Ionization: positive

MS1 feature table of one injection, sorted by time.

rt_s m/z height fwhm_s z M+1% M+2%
841 101.074 1.6e1 6 - - -
842 223.993 1.9e1 6 - - -
842 526.445 1.4e1 5 - - -
842 256.923 1.3e1 7 - - -
843 142.996 1.9e1 4 - - -
843 355.286 1.6e1 6 - - -
843 156.994 1.3e1 4 - - -
844 182.966 3.2e1 6 - - -
844 263.239 1.9e1 6 - - -
844 144.983 1.4e1 6 - - -
844 452.416 1.4e1 3 - - -
845 284.914 1.7e1 3 - - -
845 245.885 2.1e1 6 - - -
846 352.320 1.8e1 8 - - -
847 352.327 1.4e1 5 - - -
848 101.072 2.3e1 13 - - -
848 746.559 1.4e1 3 - - -
849 337.157 2.2e1 6 - - -
849 223.993 2.4e1 7 - - -
850 256.923 1.8e1 5 - - -
850 117.963 1.3e1 7 - - -
850 101.008 1.2e1 3 - - -
851 141.988 4.9e1 11 - - -
851 115.966 2.7e1 11 - - -
851 157.001 1.2e1 5 - - -
851 145.963 2.4e1 5 - - -
851 730.540 1.2e1 4 - - -
852 702.525 1.5e1 4 - - -
852 498.319 1.8e1 6 - - -
853 243.889 5.5e1 10 - - -
853 271.090 2.0e1 6 - - -
853 713.487 1.2e1 4 - - -
854 497.318 5.0e1 4 - - -
854 100.014 2.4e1 45 - - -
854 114.017 1.4e1 12 - - -
854 335.267 2.8e1 5 - - -
854 767.386 1.4e1 7 - - -
855 101.509 1.5e1 5 - - -
855 728.506 4.3e1 9 - - -
855 335.263 2.5e1 6 - - -
855 433.249 2.2e1 6 - - -
855 241.885 1.7e1 3 - - -
856 385.198 3.8e1 5 - - -
856 693.464 2.3e1 5 - - -
856 384.699 2.2e1 4 - - -
856 112.520 4.8e1 72 - - -
856 649.411 1.5e1 4 - - -
856 355.287 1.3e1 5 - - -
857 618.438 1.8e1 5 - - -
857 113.965 1.4e1 3 - - -
858 599.414 5.2e1 6 - - -
858 634.417 3.1e1 6 - - -
858 142.996 1.9e1 6 - - -
858 263.238 1.5e1 6 - - -
858 581.401 1.3e1 4 - - -
858 597.405 1.2e1 3 - - -
858 617.424 4.7e1 6 - - -
858 672.418 1.9e1 5 - - -
858 574.401 1.3e1 5 - - -
859 600.421 3.5e1 7 - - -
859 145.963 2.7e1 11 - - -
859 337.277 1.4e1 9 - - -
859 540.564 1.1e1 5 - - -
859 241.897 2.2e1 4 - - -
860 244.890 1.3e1 8 - - -
860 182.967 3.4e1 3 - - -
860 466.439 1.3e1 6 - - -
860 492.464 1.1e1 5 - - -
862 141.961 1.8e1 6 - - -
862 526.436 1.5e1 5 - - -
862 102.129 1.2e1 4 - - -
863 182.971 4.2e1 4 - - -
863 101.509 1.1e1 4 - - -
865 141.000 4.3e1 14 - - -
865 115.966 2.8e1 5 - - -
865 110.021 1.8e1 24 - - -
866 223.993 2.2e1 10 - - -
867 245.888 2.7e1 12 - - -
867 142.995 2.4e1 10 - - -
867 145.958 2.3e1 3 - - -
867 620.622 1.4e1 10 - - -
867 504.467 1.1e1 4 - - -
867 839.527 1.4e1 6 - - -
867 634.643 1.1e1 4 - - -
868 156.990 1.2e1 3 - - -
868 442.463 1.1e1 4 - - -
868 101.070 2.4e1 10 - - -
869 311.259 4.8e1 5 - - -
869 538.547 1.3e1 4 - - -
870 141.959 2.3e1 4 - - -
870 142.991 1.6e1 4 - - -
870 241.892 2.1e1 5 - - -
871 141.987 5.5e1 13 - - -
871 541.190 3.5e1 5 - - -
871 144.989 1.6e1 5 - - -
871 466.429 1.3e1 4 - - -
872 182.968 3.5e1 16 - - -
872 284.918 2.7e1 8 - - -
872 101.508 1.5e1 18 - - -
872 270.605 2.1e1 7 - - -
